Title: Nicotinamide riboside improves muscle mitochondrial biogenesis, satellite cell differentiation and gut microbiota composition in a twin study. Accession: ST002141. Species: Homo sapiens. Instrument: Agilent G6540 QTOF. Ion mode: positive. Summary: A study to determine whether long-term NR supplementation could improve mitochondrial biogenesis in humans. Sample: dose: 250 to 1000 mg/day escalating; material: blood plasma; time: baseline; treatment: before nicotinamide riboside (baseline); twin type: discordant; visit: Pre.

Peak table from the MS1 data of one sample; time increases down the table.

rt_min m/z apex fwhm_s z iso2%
1.40 702.543 7.6e2 5 - -
1.40 776.513 7.5e2 6 - -
1.40 1096.610 6.3e2 2 - -
1.40 175.987 5.5e2 6 - -
1.41 560.309 1.8e3 4 1 -
1.41 217.015 1.1e3 6 - -
1.41 1563.031 8.8e2 3 1 -
1.41 330.227 7.7e2 3 - -
1.41 1108.628 7.0e2 2 - -
1.41 219.012 6.0e2 6 - -
1.41 1585.016 5.4e2 2 - -
1.41 526.861 5.4e2 7 - -
1.41 199.180 4.6e2 4 - -
1.41 688.516 4.5e2 7 - -
1.41 729.591 3.9e2 9 - -
1.41 406.203 3.9e2 5 - -
1.41 1051.673 3.8e2 3 - -
1.42 987.639 1.1e3 2 - -
1.42 271.166 9.8e2 4 - -
1.42 583.255 6.9e2 3 - -
1.42 580.405 6.0e2 4 - -
1.42 440.383 4.7e2 10 - -
1.42 206.191 4.5e2 7 - -
1.42 1077.622 3.9e2 2 - -
1.43 1559.002 1.4e3 2 - -
1.43 578.390 1.1e3 3 - -
1.43 1043.133 1.0e3 2 - -
1.43 1028.693 1.0e3 3 - -
1.43 1054.632 9.4e2 2 - -
1.44 963.641 1.0e3 3 - -
1.44 584.261 6.0e2 20 - -
1.44 1277.900 5.9e2 5 1 84
1.44 255.145 4.3e2 6 - -
1.45 313.274 1.4e3 4 - -
1.45 185.075 1.2e3 5 - -
1.45 1532.988 1.1e3 3 1 -
1.45 536.300 1.0e3 5 - -
1.45 1031.635 9.5e2 3 - -
1.45 1053.626 5.0e2 3 - -
1.45 1068.584 4.1e2 5 - -
1.46 1030.132 1.1e3 4 1 -
1.46 104.107 9.8e2 5 - -
1.46 314.276 8.9e2 2 - -
1.46 671.326 5.6e2 4 - -
1.46 582.424 5.6e2 2 - -
1.46 599.439 5.3e2 3 - -
1.46 782.466 4.8e2 4 2 -
1.46 1281.933 4.5e2 3 - -
1.47 1508.986 1.5e3 4 1 -
1.47 1018.130 1.3e3 2 1 -
1.47 283.238 1.2e3 3 - -
1.47 1253.899 7.5e2 5 1 61
1.47 1069.592 4.6e2 4 - -
1.47 670.326 3.9e2 4 - -
1.48 1044.583 1.3e3 5 1 -
1.48 384.772 1.0e3 4 2 -
1.48 318.229 7.2e2 4 - -
1.48 771.461 7.0e2 3 - -
1.48 1484.989 5.3e2 2 - -
1.49 595.256 1.7e3 5 1 -
1.49 400.196 1.3e3 4 - -
1.49 208.135 7.5e2 3 - -
1.49 378.322 6.8e2 4 - -
1.49 476.308 5.3e2 7 - -
1.50 516.310 1.8e3 4 1 -
1.50 1001.662 1.0e3 4 - -
1.50 532.283 9.0e2 3 - -
1.50 1011.640 8.1e2 4 1 -
1.50 122.056 5.6e2 6 - -
1.50 210.160 5.1e2 7 - -
1.50 988.645 5.0e2 5 - -
1.50 999.649 4.4e2 3 - -
1.51 516.305 2.0e3 4 1 -
1.51 574.320 9.5e2 6 - -
1.51 528.435 4.0e2 12 - -
1.52 640.319 1.6e3 2 1 -
1.52 492.308 1.4e3 5 1 -
1.52 504.311 1.1e3 3 - -
1.52 336.318 9.3e2 3 1 -
1.52 480.310 7.6e2 4 - -
1.52 378.328 6.2e2 8 - -
1.53 266.140 1.9e3 3 - -
1.53 322.285 7.2e2 10 - -
1.53 586.276 6.6e2 6 - -
1.53 391.287 5.2e2 7 - -
1.53 601.472 5.1e2 3 - -
1.53 170.127 4.6e2 6 - -
1.53 319.284 4.6e2 13 - -
1.53 133.077 4.5e2 6 - -
1.53 454.376 4.3e2 9 - -
1.53 835.600 3.8e2 7 - -
1.54 154.061 1.8e3 3 - -
1.54 159.027 1.3e3 4 - -
1.54 409.371 9.5e2 20 - -
1.54 504.341 9.4e2 4 - -
1.54 711.103 6.9e2 3 - -
1.54 351.330 6.4e2 31 - -
1.54 399.161 5.0e2 2 - -
1.54 630.183 4.7e2 7 - -
1.54 175.001 4.5e2 4 - -
